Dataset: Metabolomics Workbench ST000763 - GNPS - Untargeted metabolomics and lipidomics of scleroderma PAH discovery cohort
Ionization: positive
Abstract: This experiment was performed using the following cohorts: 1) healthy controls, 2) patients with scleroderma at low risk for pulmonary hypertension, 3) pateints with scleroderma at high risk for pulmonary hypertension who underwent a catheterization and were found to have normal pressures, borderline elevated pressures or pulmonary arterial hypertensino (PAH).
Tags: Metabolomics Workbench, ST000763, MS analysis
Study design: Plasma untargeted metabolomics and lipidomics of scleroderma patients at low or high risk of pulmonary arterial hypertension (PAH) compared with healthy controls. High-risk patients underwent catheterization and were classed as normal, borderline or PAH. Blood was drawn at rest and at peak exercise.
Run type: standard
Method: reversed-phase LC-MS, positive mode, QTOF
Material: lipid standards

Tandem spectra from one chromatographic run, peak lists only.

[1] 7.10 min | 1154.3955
184.0747/20.9% | 492.3349/19.5% | 762.5770/37.9% | 762.6179/53.1% | 763.5771/24.3% | 763.6388/36.4% | 784.5512/38.5% | 784.5823/100.0% | 785.5789/55.4% | 1137.6906/14.8%

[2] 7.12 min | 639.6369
88.1136/63.6% | 252.2682/0.8% | 264.2681/9.3% | 282.2784/1.2% | 516.5138/2.4% | 534.5235/29.7% | 552.5331/12.2% | 637.5928/0.8% | 639.6373/100.0%

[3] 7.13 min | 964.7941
413.2653/18.8% | 574.5157/100.0% | 964.7916/46.1%

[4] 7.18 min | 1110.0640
558.5423/62.7% | 579.5204/2.4% | 579.5385/9.4% | 601.5099/3.0% | 699.5021/1.8% | 720.5403/2.4% | 742.5357/66.5% | 758.5131/2.2% | 851.4313/1.4% | 1110.0718/100.0%

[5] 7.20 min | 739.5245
413.2681/2.7% | 445.2013/2.5% | 543.1773/3.5% | 579.5302/41.0% | 580.5374/6.7% | 586.2178/15.6% | 599.1978/1.9% | 629.2645/2.6% | 715.4580/2.3% | 739.5248/100.0%

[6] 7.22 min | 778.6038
59.0630/1.8% | 473.3281/0.8% | 579.5327/57.0% | 720.5499/34.3% | 743.6185/2.3% | 778.6058/100.0%

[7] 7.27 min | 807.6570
88.1131/2.2% | 296.2966/1.3% | 413.2610/1.9% | 430.0125/1.2% | 579.5328/100.0% | 696.3154/2.1% | 720.5519/81.7% | 722.4819/7.8% | 744.4542/9.1% | 807.6517/81.1%

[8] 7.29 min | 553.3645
252.2679/2.9% | 253.2720/2.6% | 264.2684/31.5% | 265.2720/32.2% | 282.2783/4.1% | 283.2828/4.3% | 505.5149/2.7% | 517.5168/8.9% | 535.5258/100.0% | 553.3674/40.0%

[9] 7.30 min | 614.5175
100.1130/25.1% | 266.9977/3.0% | 281.0146/9.1% | 295.0310/3.6% | 309.0436/2.9% | 549.3193/4.1% | 563.3413/11.0% | 579.3770/14.7% | 597.3817/5.8% | 614.5150/100.0%

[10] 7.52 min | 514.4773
88.1147/46.2% | 102.1295/1.8% | 257.2631/15.5% | 285.2759/5.9% | 397.2835/1.2% | 413.2590/27.2% | 413.2801/5.9% | 479.4774/6.4% | 497.4492/5.2% | 514.4835/100.0%

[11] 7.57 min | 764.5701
101.1076/0.7% | 102.1283/20.2% | 579.5320/14.8% | 607.3845/0.6% | 663.4510/1.5% | 764.5709/100.0%

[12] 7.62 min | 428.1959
88.1136/100.0% | 102.1286/96.5% | 116.1428/3.8% | 185.1208/15.2% | 303.9229/4.7% | 307.9072/4.7% | 327.0657/4.8% | 356.8823/3.8% | 368.0049/9.0% | 393.2002/4.0%

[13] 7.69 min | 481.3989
88.1127/58.9% | 89.1162/29.7% | 90.1217/4.4% | 311.1674/4.1% | 342.2732/2.0% | 373.9697/2.5% | 394.2377/12.8% | 394.2688/6.6% | 413.2617/8.8% | 481.3988/100.0%

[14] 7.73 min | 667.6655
88.1138/34.2% | 303.1711/4.8% | 311.2950/7.7% | 312.2934/12.2% | 562.5480/17.5% | 605.7387/4.5% | 608.5557/9.1% | 632.5348/9.3% | 632.5621/13.9% | 667.6698/100.0%

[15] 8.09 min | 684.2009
147.0659/1.2% | 207.0318/2.1% | 221.0842/4.2% | 266.9987/1.8% | 281.0507/2.7% | 341.0179/15.2% | 355.0706/9.7% | 400.9831/1.7% | 429.0876/23.6% | 684.2006/100.0%

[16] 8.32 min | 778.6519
221.0473/18.4% | 461.2917/7.3% | 473.3301/29.4% | 489.3222/3.9% | 579.5333/7.5% | 713.5779/4.9% | 725.6063/11.5% | 743.6179/99.1% | 761.6325/12.0% | 778.6536/100.0%

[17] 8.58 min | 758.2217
147.0653/1.7% | 207.0320/1.4% | 221.0841/3.3% | 281.0501/16.3% | 341.0176/6.8% | 355.0690/4.9% | 415.0363/4.8% | 429.0883/8.4% | 503.1046/13.1% | 758.2191/100.0%

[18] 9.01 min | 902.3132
88.1139/24.1% | 784.6058/1.0% | 842.4371/2.1% | 842.5123/6.2% | 902.3144/100.0%

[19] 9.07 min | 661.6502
346.3376/6.0% | 360.3515/7.5% | 626.6104/100.0% | 644.6234/1.4% | 661.6508/11.5%

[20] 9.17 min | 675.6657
360.3517/42.6% | 640.6256/100.0% | 658.6370/4.5% | 675.6635/15.4%

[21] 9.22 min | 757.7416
55.0583/0.6% | 83.0869/1.5% | 100.1131/28.0% | 337.2410/3.2% | 338.2442/3.2% | 696.5906/0.8% | 697.5852/10.3% | 757.7416/100.0%

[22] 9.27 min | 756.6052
100.1119/1.4% | 337.2417/16.5% | 360.3440/0.5% | 365.1378/0.6% | 397.2949/1.7% | 398.2829/0.7% | 633.5308/0.7% | 696.5831/27.4% | 756.6035/100.0%

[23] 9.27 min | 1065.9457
149.0256/13.0% | 167.0311/4.0% | 261.1494/2.6% | 279.1601/5.8% | 360.3538/4.9% | 391.2824/100.0% | 639.6379/3.8% | 640.6274/71.1% | 675.6646/34.1% | 1065.9376/27.5%

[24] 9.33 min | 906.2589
221.0841/3.2% | 281.0509/3.7% | 295.1018/1.3% | 341.0174/4.5% | 355.0693/11.6% | 415.0346/1.0% | 429.0877/17.0% | 503.1077/1.5% | 889.2301/1.3% | 906.2550/100.0%

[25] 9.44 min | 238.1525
84.0832/7.0% | 88.1137/100.0% | 112.0499/4.8% | 137.0335/3.9% | 154.0601/4.5% | 154.0981/6.1% | 196.1078/6.0% | 196.1410/14.1% | 221.1501/11.5% | 238.1546/50.8%

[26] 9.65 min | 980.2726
221.0822/2.7% | 281.0497/6.3% | 291.2303/3.2% | 341.0176/3.3% | 355.0695/6.4% | 429.0884/9.6% | 503.1060/7.6% | 655.4916/4.6% | 963.7209/41.2% | 980.2737/100.0%

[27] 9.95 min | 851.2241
546.7572/15.5% | 547.7637/18.8% | 548.3510/10.9% | 548.7696/14.7% | 610.8732/15.5% | 764.6162/13.9% | 800.6320/41.8% | 816.6600/62.9% | 834.6754/11.2% | 851.2197/100.0%

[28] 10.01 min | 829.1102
88.1132/20.7% | 577.8438/1.9% | 659.9219/1.3% | 742.0042/34.4% | 829.1091/100.0%

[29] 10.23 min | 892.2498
323.0978/18.3% | 575.3773/28.6% | 744.4533/3.3% | 799.6261/5.0% | 815.6384/11.8% | 827.6597/94.1% | 845.6649/8.9% | 857.7051/100.0% | 875.7158/27.8% | 892.2503/77.4%

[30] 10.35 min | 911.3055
606.8434/15.6% | 607.8491/16.1% | 608.8564/10.9% | 609.8615/5.8% | 610.8705/10.8% | 611.8774/8.4% | 612.8852/4.7% | 818.5162/2.0% | 832.5228/2.1% | 911.3002/100.0%

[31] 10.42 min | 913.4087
607.8539/11.2% | 608.8596/91.0% | 609.8660/100.0% | 610.8720/88.3% | 611.8786/66.6% | 612.8850/42.2% | 613.8920/18.8% | 614.8947/2.3% | 910.4061/1.9%

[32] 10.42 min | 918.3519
611.8971/4.4% | 612.8835/35.2% | 613.8893/100.0% | 614.8972/46.0% | 615.5170/2.8% | 615.8935/6.5% | 915.4171/3.2% | 918.3470/95.7%

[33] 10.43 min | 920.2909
612.8842/3.5% | 613.8912/45.7% | 614.8943/91.4% | 615.8968/100.0% | 616.9022/7.7% | 917.4023/2.1%

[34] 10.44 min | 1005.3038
102.1287/1.1% | 613.9033/1.0% | 651.8707/1.3% | 652.8724/1.1% | 920.2816/38.0% | 922.2827/2.0% | 923.3046/90.3% | 961.2891/2.4% | 1005.2969/100.0%

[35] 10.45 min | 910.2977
604.8380/1.3% | 605.8420/12.7% | 606.8458/17.8% | 607.8514/16.2% | 608.8569/13.8% | 609.8669/10.6% | 610.8716/7.9% | 611.8786/6.2% | 612.8840/3.4% | 910.2991/100.0%

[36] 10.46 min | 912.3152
606.8444/1.9% | 607.8532/17.8% | 608.8582/23.2% | 609.8665/18.7% | 610.8711/13.9% | 611.8772/9.7% | 612.8827/5.9% | 613.8903/2.4% | 912.3121/100.0%

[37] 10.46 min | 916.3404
610.8726/4.7% | 611.8775/42.9% | 612.8849/39.7% | 613.8911/16.0% | 614.8946/2.0% | 916.3359/100.0%

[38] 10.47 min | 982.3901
88.1136/11.3% | 919.6132/5.6% | 922.2722/5.2% | 922.3085/13.0% | 923.2904/10.4% | 923.3201/8.9% | 924.3181/25.1% | 933.6188/4.5% | 965.7312/29.3% | 982.3850/100.0%

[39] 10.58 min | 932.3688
610.8734/0.7% | 611.8766/9.0% | 612.8827/8.5% | 613.8903/3.4% | 626.8974/2.1% | 627.9056/20.8% | 628.9120/15.9% | 629.9185/6.8% | 897.7659/1.1% | 932.3656/100.0%

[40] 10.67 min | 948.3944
610.8633/0.6% | 611.8785/9.4% | 612.8828/9.6% | 613.8884/3.7% | 642.9255/1.7% | 643.9322/22.6% | 644.9404/19.1% | 645.9472/6.1% | 646.9510/0.9% | 948.3925/100.0%

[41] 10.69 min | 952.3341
614.8945/33.7% | 615.8944/33.0% | 621.2974/30.2% | 645.9444/22.2% | 646.9485/43.1% | 647.9524/71.2% | 845.5388/100.0% | 875.5930/23.5% | 905.6322/22.2% | 935.6854/25.2%

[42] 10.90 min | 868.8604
253.2530/1.5% | 254.2565/1.3% | 579.5344/40.6% | 580.5372/94.9% | 581.5397/100.0% | 866.0457/1.4%

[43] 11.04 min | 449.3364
59.0631/55.3% | 88.1166/1.3% | 102.1279/3.7% | 350.3434/1.3% | 366.1875/0.7% | 366.2072/0.8% | 389.0099/0.7% | 449.3401/100.0%

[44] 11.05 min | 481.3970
88.1130/69.4% | 89.1163/36.7% | 90.1190/5.8% | 102.1266/2.8% | 293.1508/3.5% | 373.9823/1.7% | 394.2457/2.8% | 413.2641/14.2% | 421.2214/4.2% | 481.3977/100.0%

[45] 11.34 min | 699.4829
120.9651/0.6% | 429.2348/0.7% | 447.2516/0.7% | 579.5327/18.3% | 601.5138/23.6% | 699.4904/100.0%

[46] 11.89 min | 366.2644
88.1128/93.1% | 102.1263/1.7% | 201.0464/9.7% | 223.1046/3.1% | 257.2152/2.1% | 279.0927/100.0% | 279.1794/1.9% | 283.1794/1.6% | 331.2538/5.4% | 366.2642/24.3%

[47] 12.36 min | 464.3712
74.0980/64.3% | 88.1128/10.9% | 102.1270/1.8% | 343.0126/2.0% | 381.2050/2.5% | 429.0885/1.7% | 431.0854/1.6% | 447.1152/3.8% | 447.3459/2.7% | 464.3722/100.0%

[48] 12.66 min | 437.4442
88.1134/100.0% | 89.1180/1.7% | 102.1273/4.7% | 149.0215/2.7% | 350.2110/3.0% | 350.3407/12.9% | 377.2462/10.6% | 392.2896/2.1% | 420.3260/1.7% | 437.4451/73.5%

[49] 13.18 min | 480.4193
88.1133/100.0% | 89.1163/39.3% | 90.1202/3.5%

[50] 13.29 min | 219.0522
54.9886/5.0% | 71.9536/1.6% | 98.9762/100.0% | 133.9838/1.5% | 158.9968/16.2% | 159.0324/39.0% | 177.9798/2.1% | 200.9263/4.3% | 203.1416/6.1% | 219.0558/4.1%

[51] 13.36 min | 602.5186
88.1135/43.7% | 212.1198/0.9% | 217.1177/1.2% | 385.3234/0.9% | 464.8280/0.6% | 525.2063/0.9% | 525.2260/0.7% | 537.2511/0.6% | 585.3495/1.2% | 602.5162/100.0%

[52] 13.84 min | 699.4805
120.9650/2.2% | 429.2345/2.6% | 447.2425/2.4% | 579.5333/73.6% | 601.5157/100.0%

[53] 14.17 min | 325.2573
84.0816/5.4% | 88.1135/100.0% | 208.1701/8.6% | 222.9759/9.4% | 223.1079/5.9% | 238.1539/19.1% | 242.1870/11.4% | 264.9866/26.8% | 266.1855/6.4% | 283.1672/5.2%

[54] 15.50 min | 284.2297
88.1132/100.0% | 102.1287/4.3% | 163.9705/6.9% | 197.1315/5.2% | 199.1807/13.7% | 201.1590/12.4% | 239.1499/5.5% | 249.1850/5.0% | 267.1430/7.0% | 284.2326/63.3%

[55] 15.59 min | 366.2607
88.1132/66.3% | 102.1278/1.7% | 201.0462/9.6% | 223.1082/2.2% | 279.0930/100.0% | 282.1786/1.7% | 283.2104/1.4% | 331.2481/4.0% | 349.2830/1.2% | 366.2629/20.9%

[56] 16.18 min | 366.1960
88.1132/63.8% | 102.1290/1.9% | 181.0588/1.3% | 201.0459/11.1% | 223.1084/2.0% | 279.0927/100.0% | 305.9465/1.3% | 331.2548/4.6% | 349.2587/2.3% | 366.1997/31.6%

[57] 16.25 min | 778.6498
221.0476/18.0% | 237.0413/3.1% | 461.2909/6.4% | 473.3286/28.9% | 491.3382/3.6% | 725.6109/9.4% | 743.6196/100.0% | 760.6445/3.6% | 761.6306/12.3% | 778.6552/96.5%

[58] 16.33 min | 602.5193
88.1133/47.2% | 128.9559/0.6% | 498.8693/0.7% | 525.2203/1.4% | 542.8567/1.1% | 567.3481/0.7% | 602.5168/100.0%

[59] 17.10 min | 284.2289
88.1129/100.0% | 163.9663/5.8% | 183.1121/5.1% | 197.1314/7.2% | 199.1800/15.7% | 201.1600/9.7% | 224.0231/5.1% | 239.1473/5.3% | 267.1461/6.8% | 284.2324/64.2%

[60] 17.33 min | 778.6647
221.0483/18.5% | 237.0437/3.4% | 461.2932/6.6% | 473.3300/29.2% | 489.3215/3.1% | 713.5781/3.6% | 725.6068/11.1% | 743.6207/100.0% | 761.6312/13.0% | 778.6569/96.2%

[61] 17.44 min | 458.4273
88.1131/100.0% | 102.1289/3.7% | 173.0409/3.7% | 285.1562/2.8% | 286.1707/5.7% | 315.1806/9.2% | 397.2950/5.3% | 398.2945/55.7% | 441.2794/2.9% | 441.3266/8.0%

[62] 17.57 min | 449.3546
59.0631/100.0% | 102.1286/3.5% | 350.3442/1.3%

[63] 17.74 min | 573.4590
59.0627/22.4% | 88.1135/2.5% | 128.9500/1.1% | 182.1642/2.8% | 182.1904/1.6% | 252.9853/1.1% | 413.2701/2.9% | 513.2106/1.6% | 513.2250/1.1% | 573.4668/100.0%

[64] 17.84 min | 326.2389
88.1133/100.0% | 89.1152/5.8% | 164.9218/3.1% | 183.1051/5.5% | 225.1643/4.6% | 239.1544/11.4% | 243.1819/3.2% | 266.1474/3.9% | 309.1890/4.9% | 309.2271/27.0%

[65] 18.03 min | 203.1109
82.9995/100.0% | 101.0094/78.8% | 101.9525/8.0% | 102.0928/12.5% | 111.0026/7.8% | 128.9581/8.4% | 143.0237/25.7% | 143.0550/84.7% | 173.1088/15.3% | 203.1080/39.4%

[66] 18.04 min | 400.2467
88.0767/3.7% | 88.1129/100.0% | 133.0839/2.4% | 165.0865/2.6% | 256.9677/1.7% | 271.1547/8.5% | 341.1870/2.6% | 382.3141/2.8% | 383.2803/11.5% | 400.2465/49.0%

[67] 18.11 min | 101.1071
55.0561/2.8% | 55.0658/1.4% | 56.0645/5.1% | 59.0636/38.7% | 60.0446/1.6% | 60.0499/0.9% | 60.0805/0.9% | 82.9993/2.4% | 84.0902/12.4% | 101.1093/100.0%

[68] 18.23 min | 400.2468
57.0737/2.1% | 88.0780/4.2% | 88.1135/100.0% | 257.9666/2.5% | 271.1551/8.7% | 338.9422/2.5% | 339.9803/5.8% | 383.2166/3.5% | 383.2770/13.9% | 400.2509/50.0%

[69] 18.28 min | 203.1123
82.9990/100.0% | 101.0091/78.0% | 101.9499/6.9% | 111.0048/4.0% | 143.0188/16.4% | 143.0554/89.2% | 161.0639/7.1% | 173.1064/10.7% | 188.1297/6.2% | 203.1136/47.5%
